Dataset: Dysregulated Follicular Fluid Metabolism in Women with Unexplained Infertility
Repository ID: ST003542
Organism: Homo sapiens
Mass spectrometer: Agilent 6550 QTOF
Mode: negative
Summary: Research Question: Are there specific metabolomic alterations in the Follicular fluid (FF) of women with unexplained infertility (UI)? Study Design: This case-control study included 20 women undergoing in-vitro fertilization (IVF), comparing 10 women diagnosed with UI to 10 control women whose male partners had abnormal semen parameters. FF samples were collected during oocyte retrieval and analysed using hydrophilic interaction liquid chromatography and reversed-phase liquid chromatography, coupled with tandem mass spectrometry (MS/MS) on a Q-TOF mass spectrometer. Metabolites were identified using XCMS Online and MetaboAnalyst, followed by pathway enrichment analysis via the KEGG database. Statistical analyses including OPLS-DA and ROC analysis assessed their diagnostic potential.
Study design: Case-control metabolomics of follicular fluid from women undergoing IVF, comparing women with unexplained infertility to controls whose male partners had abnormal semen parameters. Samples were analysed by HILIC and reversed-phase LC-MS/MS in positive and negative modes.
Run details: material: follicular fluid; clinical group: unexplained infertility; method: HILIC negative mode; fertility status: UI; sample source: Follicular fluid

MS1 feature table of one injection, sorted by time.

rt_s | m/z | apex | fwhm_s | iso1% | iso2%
1145 | 445.1674 | 5.3e2 | 31 | - | -
1149 | 254.0413 | 4.1e3 | 185 | 22 | -
1149 | 389.1121 | 1.2e3 | 84 | - | -
1149 | 617.0502 | 9.9e2 | 116 | - | -
1149 | 608.9926 | 7.9e2 | 57 | - | -
1149 | 979.0253 | 6.6e2 | 19 | - | -
1149 | 969.0269 | 6.2e2 | 54 | - | -
1149 | 546.9909 | 6.1e2 | 40 | - | -
1149 | 492.9970 | 5.9e2 | 17 | - | -
1151 | 489.1549 | 1.1e3 | 193 | - | -
1151 | 449.1676 | 8.9e2 | 168 | - | -
1151 | 769.0103 | 8.3e2 | 32 | - | -
1151 | 815.0126 | 7.7e2 | 91 | - | -
1151 | 134.0442 | 7.6e2 | 46 | - | -
1151 | 805.0103 | 7.5e2 | 29 | - | -
1151 | 755.0077 | 7.3e2 | 55 | - | -
1151 | 513.1713 | 6.8e2 | 45 | - | -
1151 | 933.0148 | 6.7e2 | 50 | - | -
1151 | 713.0035 | 6.2e2 | 58 | - | -
1151 | 690.9985 | 5.2e2 | 50 | - | -
1155 | 357.0843 | 2.4e3 | 272 | - | -
1155 | 261.0518 | 1.4e3 | 239 | - | -
1155 | 646.2363 | 1.0e3 | 163 | - | -
1155 | 731.0146 | 9.0e2 | 130 | 85 | -
1155 | 383.1715 | 9.0e2 | 134 | - | -
1155 | 433.1668 | 8.6e2 | 102 | - | -
1155 | 375.0995 | 7.8e2 | 82 | - | -
1155 | 811.0075 | 7.4e2 | 120 | - | -
1155 | 652.9972 | 7.0e2 | 36 | - | -
1155 | 578.9894 | 6.7e2 | 30 | - | -
1155 | 702.5759 | 6.7e2 | 23 | - | -
1155 | 390.3066 | 6.6e2 | 61 | - | -
1155 | 323.0700 | 6.6e2 | 88 | - | -
1155 | 809.0111 | 6.5e2 | 119 | - | -
1155 | 711.0121 | 6.4e2 | 28 | - | -
1155 | 726.9998 | 6.0e2 | 39 | - | -
1160 | 396.2726 | 2.5e3 | 257 | - | -
1160 | 327.1957 | 1.3e3 | 101 | - | -
1160 | 593.0013 | 8.0e2 | 61 | - | -
1160 | 304.0574 | 7.9e2 | 102 | - | -
1160 | 839.0141 | 7.8e2 | 140 | - | -
1160 | 913.0156 | 7.3e2 | 96 | - | -
1160 | 881.0156 | 7.2e2 | 36 | - | -
1160 | 903.0239 | 7.1e2 | 52 | - | -
1160 | 901.0151 | 7.1e2 | 32 | - | -
1160 | 604.9999 | 7.0e2 | 73 | - | -
1160 | 499.1584 | 7.0e2 | 56 | - | -
1160 | 646.9902 | 6.8e2 | 45 | - | -
1160 | 694.9957 | 6.7e2 | 49 | - | -
1160 | 171.0148 | 6.1e2 | 62 | - | -
1160 | 339.0745 | 5.4e2 | 29 | - | -
1161 | 138.0170 | 9.5e2 | 95 | - | -
1161 | 499.3569 | 8.3e2 | 117 | - | -
1161 | 667.0136 | 7.1e2 | 47 | - | -
1161 | 867.0112 | 7.0e2 | 90 | - | -
1161 | 887.0029 | 6.8e2 | 52 | - | -
1161 | 281.0519 | 6.8e2 | 62 | - | -
1161 | 478.9994 | 6.8e2 | 47 | - | -
1161 | 885.0204 | 6.3e2 | 28 | - | -
1161 | 351.0879 | 5.9e2 | 46 | - | -
1161 | 981.0142 | 5.8e2 | 36 | - | -
1162 | 368.2413 | 1.3e3 | 218 | - | -
1162 | 118.0269 | 9.6e2 | 179 | - | -
1162 | 488.1595 | 8.1e2 | 158 | - | -
1162 | 571.0032 | 7.9e2 | 17 | - | -
1162 | 630.9907 | 6.1e2 | 61 | - | -
1162 | 369.1213 | 5.8e2 | 31 | - | -
1162 | 555.0002 | 5.4e2 | 22 | - | -
1166 | 162.0162 | 3.0e3 | 233 | - | -
1166 | 190.0110 | 2.2e3 | 179 | - | -
1166 | 424.0883 | 9.0e2 | 131 | - | -
1166 | 989.0213 | 7.9e2 | 20 | - | -
1166 | 831.0033 | 7.1e2 | 13 | - | -
1166 | 637.0659 | 6.9e2 | 17 | - | -
1166 | 543.0033 | 6.8e2 | 46 | - | -
1166 | 879.0331 | 6.2e2 | 19 | - | -
1166 | 987.0211 | 5.9e2 | 83 | - | -
1166 | 969.0164 | 5.8e2 | 32 | - | -
1166 | 999.0219 | 5.6e2 | 13 | - | -
1166 | 869.0317 | 5.3e2 | 24 | - | -
1170 | 485.1736 | 1.5e3 | 259 | - | -
1170 | 414.1070 | 9.7e2 | 19 | - | -
1170 | 702.9928 | 9.2e2 | 21 | - | -
1170 | 775.0046 | 8.5e2 | 146 | - | -
1170 | 781.0114 | 8.3e2 | 83 | - | -
1170 | 514.2016 | 7.7e2 | 153 | - | -
1170 | 663.0014 | 6.6e2 | 39 | - | -
1170 | 891.0222 | 6.5e2 | 53 | - | -
1170 | 939.0116 | 5.8e2 | 23 | - | -
1170 | 953.0145 | 5.7e2 | 24 | - | -
1172 | 371.0992 | 2.1e3 | 236 | - | -
1172 | 125.8965 | 1.2e3 | 174 | - | -
1172 | 721.0039 | 9.6e2 | 84 | - | -
1172 | 621.0072 | 9.2e2 | 32 | - | -
1172 | 313.1616 | 8.4e2 | 46 | - | -
1172 | 245.0923 | 7.9e2 | 93 | - | -
1172 | 442.0948 | 7.6e2 | 52 | - | -
1172 | 821.0114 | 7.5e2 | 81 | - | -
1172 | 863.0130 | 7.3e2 | 107 | - | -
1172 | 777.0161 | 7.3e2 | 47 | - | -
1172 | 372.1298 | 6.2e2 | 30 | - | -
1172 | 983.0165 | 6.1e2 | 61 | - | -
1172 | 601.2378 | 5.3e2 | 21 | - | -
1172 | 718.5011 | 5.3e2 | 15 | - | -
1173 | 428.1204 | 9.3e2 | 181 | - | -
1173 | 757.0012 | 9.0e2 | 84 | - | -
1173 | 360.0988 | 8.0e2 | 54 | - | -
1173 | 867.0188 | 7.3e2 | 33 | - | -
1173 | 129.0124 | 7.3e2 | 27 | - | -
1173 | 318.0894 | 6.9e2 | 64 | - | -
1173 | 457.3100 | 6.8e2 | 45 | - | -
1173 | 899.0134 | 6.7e2 | 75 | - | -
1173 | 481.1287 | 6.5e2 | 27 | - | -
1173 | 558.9898 | 6.3e2 | 26 | - | -
1173 | 885.0057 | 6.2e2 | 43 | - | -
1173 | 645.0065 | 6.2e2 | 24 | - | -
1177 | 287.0677 | 1.7e3 | 256 | - | -
1177 | 333.1017 | 9.3e2 | 72 | - | -
1177 | 147.0059 | 8.5e2 | 23 | - | -
1177 | 831.0187 | 8.2e2 | 11 | - | -
1177 | 556.9906 | 7.5e2 | 29 | - | -
1177 | 575.0041 | 7.2e2 | 25 | - | -
1177 | 218.9620 | 7.1e2 | 23 | - | -
1177 | 553.0049 | 6.6e2 | 20 | - | -
1181 | 146.0214 | 1.9e3 | 128 | - | -
1181 | 135.0278 | 7.6e2 | 72 | - | -
1181 | 765.0096 | 7.2e2 | 118 | - | -
1181 | 937.0218 | 6.6e2 | 58 | - | -
1181 | 790.9953 | 6.1e2 | 28 | - | -
1184 | 277.0463 | 8.9e2 | 129 | - | -
1184 | 541.1860 | 5.7e2 | 12 | - | -
1184 | 349.0846 | 5.2e2 | 55 | - | -
1185 | 361.0966 | 1.2e3 | 237 | - | -
1185 | 571.0085 | 8.7e2 | 15 | - | -
1185 | 793.0146 | 7.6e2 | 19 | - | -
1185 | 813.0191 | 7.0e2 | 35 | - | -
1185 | 596.9860 | 6.7e2 | 56 | - | -
1185 | 676.9926 | 6.5e2 | 29 | - | -
1185 | 877.0179 | 6.5e2 | 23 | - | -
1185 | 318.7143 | 5.8e2 | 23 | - | -
1188 | 318.0583 | 1.2e3 | 68 | - | -
1188 | 607.0064 | 7.6e2 | 30 | - | -
1188 | 390.3071 | 6.1e2 | 23 | - | -
1188 | 557.0069 | 6.0e2 | 22 | - | -
1188 | 989.0277 | 5.8e2 | 12 | - | -
1188 | 573.2399 | 5.6e2 | 100 | - | -
1188 | 647.0197 | 5.3e2 | 23 | - | -
1193 | 365.0440 | 8.9e2 | 98 | - | -
1193 | 853.0184 | 7.6e2 | 38 | - | -
1193 | 843.0092 | 6.5e2 | 43 | - | -
1193 | 580.9899 | 5.9e2 | 23 | - | -
1193 | 983.0270 | 5.9e2 | 23 | - | -
1193 | 585.0108 | 5.2e2 | 16 | - | -
1195 | 415.1388 | 8.2e2 | 95 | - | -
1195 | 835.0099 | 7.8e2 | 52 | - | -
1195 | 678.9988 | 7.3e2 | 35 | - | -
1195 | 555.0088 | 7.1e2 | 23 | - | -
1195 | 358.0849 | 6.9e2 | 21 | - | -
1196 | 442.1354 | 1.1e3 | 171 | - | -
1196 | 542.1975 | 1.0e3 | 176 | - | -
1196 | 421.3032 | 7.7e2 | 134 | - | -
1196 | 925.0181 | 7.7e2 | 103 | - | -
1196 | 467.3035 | 7.5e2 | 48 | - | -
1196 | 808.9977 | 6.4e2 | 39 | - | -
1196 | 492.9929 | 6.3e2 | 38 | - | -
1196 | 513.1730 | 6.1e2 | 27 | - | -
1196 | 933.0045 | 5.7e2 | 15 | - | -
1200 | 629.5506 | 1.1e3 | 193 | - | -
1200 | 725.0040 | 8.9e2 | 90 | - | -
1200 | 625.0024 | 8.5e2 | 116 | - | -
1200 | 857.0183 | 8.3e2 | 86 | - | -
1200 | 804.9881 | 7.7e2 | 35 | - | -
1200 | 590.9961 | 7.5e2 | 119 | - | -
1200 | 891.0236 | 6.8e2 | 24 | - | -
1200 | 542.9994 | 6.7e2 | 26 | - | -
1200 | 433.0631 | 5.2e2 | 21 | - | -
1204 | 409.2648 | 8.4e2 | 59 | - | -
1204 | 811.3730 | 8.2e2 | 156 | - | -
1204 | 823.0139 | 7.4e2 | 55 | - | -
1204 | 629.3768 | 6.4e2 | 34 | - | -
1205 | 783.3778 | 8.2e2 | 170 | - | -
1205 | 570.9994 | 8.0e2 | 21 | - | -
1205 | 681.0116 | 7.2e2 | 34 | - | -
1205 | 558.9943 | 6.7e2 | 26 | - | -
1205 | 137.8888 | 4.9e2 | 23 | - | -
1208 | 689.0074 | 8.8e2 | 83 | - | -
1208 | 753.0085 | 8.0e2 | 27 | - | -
1208 | 751.0075 | 7.2e2 | 81 | - | -
1208 | 173.0412 | 7.0e2 | 44 | - | -
1208 | 441.2472 | 6.6e2 | 21 | - | -
1211 | 430.1337 | 1.3e3 | 221 | - | -
1211 | 473.1661 | 1.2e3 | 110 | - | -
1211 | 330.0810 | 1.1e3 | 77 | - | -
1211 | 951.5645 | 7.9e2 | 150 | - | -
1215 | 401.1264 | 1.1e3 | 170 | - | -
1215 | 243.0483 | 6.0e2 | 22 | - | -
1217 | 251.0324 | 1.7e3 | 226 | - | -
1217 | 744.9954 | 8.4e2 | 51 | - | -
1217 | 171.0145 | 6.6e2 | 16 | - | -
1221 | 360.0996 | 7.1e2 | 25 | - | -
1225 | 318.7150 | 1.1e3 | 28 | - | -
1225 | 528.2164 | 1.0e3 | 82 | - | -
1225 | 415.1347 | 8.7e2 | 35 | - | -
1228 | 709.0043 | 1.3e3 | 107 | - | -
1228 | 671.0005 | 1.2e3 | 74 | - | -
1228 | 791.0108 | 1.2e3 | 72 | - | -
1228 | 939.0162 | 1.2e3 | 21 | - | -
1228 | 753.0026 | 1.1e3 | 46 | - | -
1228 | 725.0023 | 1.1e3 | 74 | - | -
1228 | 182.9852 | 1.1e3 | 159 | - | -
1228 | 636.9959 | 1.1e3 | 21 | - | -
1228 | 847.0104 | 1.1e3 | 66 | - | -
1228 | 949.0174 | 9.1e2 | 102 | - | -
1232 | 660.9986 | 1.4e3 | 64 | - | -
1232 | 737.0081 | 1.3e3 | 109 | - | -
1232 | 596.9916 | 1.3e3 | 59 | - | -
1232 | 769.0062 | 1.3e3 | 69 | - | -
1232 | 710.9984 | 1.2e3 | 117 | - | -
1232 | 722.9999 | 1.2e3 | 79 | - | -
1232 | 552.9940 | 1.2e3 | 36 | - | -
1232 | 578.9928 | 1.2e3 | 36 | - | -
1232 | 652.9944 | 1.2e3 | 40 | - | -
1232 | 819.0081 | 1.2e3 | 37 | - | -
1232 | 755.0052 | 1.2e3 | 135 | - | -
1232 | 691.0084 | 1.1e3 | 71 | - | -
1232 | 885.0061 | 1.0e3 | 32 | - | -
1232 | 594.9956 | 1.0e3 | 33 | - | -
1232 | 502.2020 | 9.9e2 | 156 | - | -
1232 | 538.9879 | 9.9e2 | 23 | - | -
1232 | 800.0210 | 8.5e2 | 32 | - | -
1236 | 482.9849 | 1.6e3 | 52 | - | -
1236 | 390.9780 | 1.6e3 | 48 | - | -
1236 | 422.9840 | 1.5e3 | 45 | - | -
1236 | 688.9989 | 1.4e3 | 48 | - | -
1236 | 480.9900 | 1.4e3 | 44 | - | -
1236 | 534.9919 | 1.3e3 | 29 | - | -
1236 | 626.9969 | 1.3e3 | 43 | - | -
1236 | 699.0006 | 1.3e3 | 31 | - | -
1236 | 621.0017 | 1.3e3 | 189 | - | -
1236 | 672.9995 | 1.3e3 | 78 | - | -
1236 | 781.0094 | 1.3e3 | 96 | - | -
1236 | 693.0025 | 1.2e3 | 84 | - | -
1236 | 630.9983 | 1.2e3 | 60 | - | -
1236 | 749.0053 | 1.2e3 | 91 | - | -
1236 | 783.0109 | 1.2e3 | 157 | - | -
1236 | 612.9934 | 1.2e3 | 25 | - | -
1236 | 719.0061 | 1.2e3 | 92 | - | -
1236 | 739.0038 | 1.2e3 | 190 | - | -
1236 | 500.9790 | 1.2e3 | 27 | - | -
1236 | 690.9966 | 1.2e3 | 47 | - | -
1236 | 743.0050 | 1.2e3 | 168 | - | -
1236 | 685.0049 | 1.1e3 | 141 | - | -
1236 | 574.9983 | 1.1e3 | 46 | - | -
1236 | 498.9838 | 1.1e3 | 18 | - | -
1236 | 606.9985 | 1.1e3 | 129 | - | -
1236 | 592.9969 | 1.0e3 | 91 | - | -
1236 | 683.0069 | 9.9e2 | 86 | - | -
1236 | 472.9823 | 8.9e2 | 17 | - | -
1236 | 830.0095 | 8.3e2 | 21 | - | -
1239 | 452.9912 | 1.8e3 | 48 | - | -
1239 | 432.9869 | 1.8e3 | 44 | - | -
1239 | 502.9873 | 1.7e3 | 49 | - | -
1239 | 484.9939 | 1.7e3 | 48 | - | -
1239 | 470.9843 | 1.7e3 | 48 | - | -
1239 | 628.9940 | 1.6e3 | 54 | - | -
1239 | 420.9869 | 1.6e3 | 39 | - | -
1239 | 366.9805 | 1.5e3 | 16 | - | -
1239 | 414.9941 | 1.5e3 | 72 | - | -
1239 | 546.9911 | 1.4e3 | 30 | - | -
1239 | 833.0123 | 1.4e3 | 100 | - | -
1239 | 438.9821 | 1.4e3 | 39 | - | -
1239 | 356.9774 | 1.4e3 | 17 | - | -
1239 | 406.9732 | 1.4e3 | 23 | - | -
1239 | 504.9904 | 1.3e3 | 71 | - | -
1239 | 622.9978 | 1.3e3 | 89 | - | -
1239 | 757.0047 | 1.3e3 | 49 | - | -
1239 | 697.0011 | 1.3e3 | 70 | - | -
1239 | 841.0133 | 1.3e3 | 41 | - | -
1239 | 564.9894 | 1.3e3 | 58 | - | -
1239 | 520.9894 | 1.3e3 | 74 | - | -
1239 | 728.9948 | 1.3e3 | 21 | - | -
1239 | 625.0010 | 1.3e3 | 72 | - | -
1239 | 813.0119 | 1.3e3 | 48 | - | -
1239 | 640.9995 | 1.2e3 | 89 | - | -
1239 | 526.9965 | 1.2e3 | 47 | - | -
1239 | 839.0135 | 1.2e3 | 72 | - | -
1239 | 687.0053 | 1.2e3 | 151 | - | -
1239 | 771.0028 | 1.2e3 | 149 | - | -
1239 | 651.0053 | 1.2e3 | 64 | - | -
1239 | 655.0030 | 1.2e3 | 79 | - | -
1239 | 711.0050 | 1.2e3 | 43 | - | -
1239 | 759.0106 | 1.2e3 | 106 | - | -
1239 | 763.0114 | 1.1e3 | 149 | - | -
1239 | 590.9898 | 1.1e3 | 31 | - | -
1239 | 795.0110 | 1.1e3 | 60 | - | -
1239 | 741.0044 | 1.1e3 | 59 | - | -
1239 | 745.0083 | 1.1e3 | 109 | - | -
1239 | 330.9816 | 1.1e3 | 21 | - | -
1239 | 853.0077 | 1.1e3 | 28 | - | -
1239 | 562.9966 | 1.1e3 | 140 | - | -
1239 | 554.9948 | 1.0e3 | 60 | - | -
1239 | 536.9954 | 9.5e2 | 50 | - | -
1239 | 568.9984 | 9.3e2 | 37 | - | -
1242 | 350.9834 | 3.8e3 | 32 | - | -
1242 | 370.9893 | 3.1e3 | 32 | - | -
1242 | 388.9811 | 3.0e3 | 39 | - | -
1242 | 368.9752 | 2.5e3 | 19 | - | -
1242 | 338.9849 | 2.4e3 | 35 | - | -
1242 | 318.9787 | 2.1e3 | 35 | - | -
1242 | 382.9901 | 1.9e3 | 33 | - | -
1242 | 464.9897 | 1.8e3 | 44 | - | -
1242 | 400.9829 | 1.7e3 | 41 | - | -
1242 | 372.9867 | 1.6e3 | 39 | - | -
1242 | 528.9949 | 1.5e3 | 62 | - | -
1242 | 328.9808 | 1.4e3 | 55 | - | -
1242 | 558.9969 | 1.4e3 | 58 | - | -
1242 | 577.0000 | 1.3e3 | 48 | - | -
1242 | 566.9973 | 1.3e3 | 49 | - | -
1242 | 658.9975 | 1.2e3 | 45 | - | -
1242 | 815.0099 | 1.2e3 | 102 | 68 | 103
1242 | 695.0067 | 1.2e3 | 149 | - | -
1242 | 412.9867 | 1.2e3 | 19 | - | -
1242 | 398.9886 | 1.2e3 | 25 | - | -
1242 | 703.0049 | 1.2e3 | 127 | - | -
1242 | 462.9864 | 1.2e3 | 19 | - | -
1242 | 727.0091 | 1.2e3 | 41 | - | -
1242 | 675.0020 | 1.2e3 | 124 | - | -
1242 | 773.0078 | 1.2e3 | 170 | - | -
1242 | 721.0060 | 1.2e3 | 62 | - | -
1242 | 653.0081 | 1.2e3 | 94 | - | -
1242 | 861.0119 | 1.1e3 | 59 | - | -
1242 | 572.9989 | 1.1e3 | 124 | - | -
1242 | 560.9959 | 1.1e3 | 63 | - | -
1242 | 747.0086 | 1.1e3 | 127 | - | -
1242 | 476.9913 | 1.0e3 | 16 | - | -
1242 | 600.9994 | 1.0e3 | 96 | - | -
1242 | 619.0010 | 1.0e3 | 115 | - | -
1242 | 460.9893 | 1.0e3 | 21 | - | -
1242 | 530.9898 | 1.0e3 | 43 | - | -
1242 | 614.9888 | 1.0e3 | 49 | - | -
1242 | 848.0191 | 9.7e2 | 27 | - | -
1242 | 488.9840 | 9.4e2 | 27 | - | -
1246 | 300.9872 | 1.7e3 | 34 | - | -
1246 | 352.9944 | 1.7e3 | 33 | - | -
1246 | 320.9913 | 1.6e3 | 37 | - | -
1246 | 402.9935 | 1.5e3 | 45 | - | -
1246 | 348.9889 | 1.5e3 | 33 | - | -
1246 | 380.9892 | 1.4e3 | 35 | - | -
1246 | 917.0251 | 1.4e3 | 132 | - | -
1246 | 584.9966 | 1.4e3 | 86 | - | -
1246 | 430.9902 | 1.4e3 | 41 | - | -
1246 | 434.9961 | 1.3e3 | 49 | - | -
1246 | 496.9949 | 1.3e3 | 43 | - | -
1246 | 340.9813 | 1.3e3 | 52 | - | -
1246 | 859.0157 | 1.3e3 | 122 | - | -
1246 | 466.9918 | 1.3e3 | 35 | - | -
1246 | 649.0041 | 1.3e3 | 93 | - | -
1246 | 514.9910 | 1.3e3 | 29 | - | -
1246 | 827.0173 | 1.2e3 | 127 | 74 | 104
1246 | 556.9958 | 1.2e3 | 57 | - | -
1246 | 767.0098 | 1.2e3 | 146 | - | -
1246 | 831.0122 | 1.2e3 | 139 | 68 | -
1246 | 677.0005 | 1.2e3 | 57 | - | -
1246 | 593.0037 | 1.1e3 | 107 | - | -
1246 | 306.9809 | 1.1e3 | 28 | - | -
1246 | 663.0038 | 1.1e3 | 86 | - | -
1246 | 765.0096 | 1.1e3 | 112 | - | -
1246 | 286.9735 | 1.0e3 | 11 | - | -
1246 | 808.0156 | 9.9e2 | 14 | - | -
1246 | 540.9965 | 9.7e2 | 39 | - | -
1246 | 647.0057 | 9.6e2 | 11 | - | -
1246 | 498.9940 | 9.1e2 | 11 | - | -
1246 | 878.0161 | 8.5e2 | 33 | - | -
1246 | 738.0111 | 8.4e2 | 27 | - | -
1246 | 506.9949 | 8.4e2 | 38 | - | -
1248 | 268.9816 | 2.9e3 | 28 | - | -
1248 | 332.9929 | 2.6e3 | 28 | - | -
1248 | 863.0185 | 1.4e3 | 124 | - | -
1248 | 907.0199 | 1.3e3 | 112 | - | -
1248 | 126.0277 | 1.3e3 | 124 | - | -
1248 | 707.0033 | 1.3e3 | 130 | - | -
1248 | 925.0204 | 1.3e3 | 85 | - | -
1248 | 757.0095 | 1.3e3 | 76 | - | -
1248 | 644.9965 | 1.3e3 | 58 | - | -
1248 | 735.0069 | 1.3e3 | 164 | - | -
1248 | 656.9988 | 1.2e3 | 101 | - | -
1248 | 605.0010 | 1.2e3 | 105 | - | -
1248 | 446.9950 | 1.2e3 | 36 | - | -
1248 | 570.9989 | 1.2e3 | 28 | - | -
1248 | 797.0101 | 1.1e3 | 147 | - | -
1248 | 364.9985 | 1.1e3 | 21 | - | -
1248 | 599.0002 | 1.1e3 | 98 | - | -
1248 | 705.0019 | 1.1e3 | 121 | - | -
1248 | 669.0053 | 1.1e3 | 63 | - | -
1248 | 639.0065 | 1.1e3 | 11 | - | -
1248 | 603.0020 | 1.1e3 | 25 | - | -
1248 | 444.9966 | 1.0e3 | 31 | - | -
1248 | 580.9962 | 1.0e3 | 52 | - | -
1248 | 478.9969 | 1.0e3 | 28 | - | -
1248 | 295.1716 | 1.0e3 | 18 | - | -
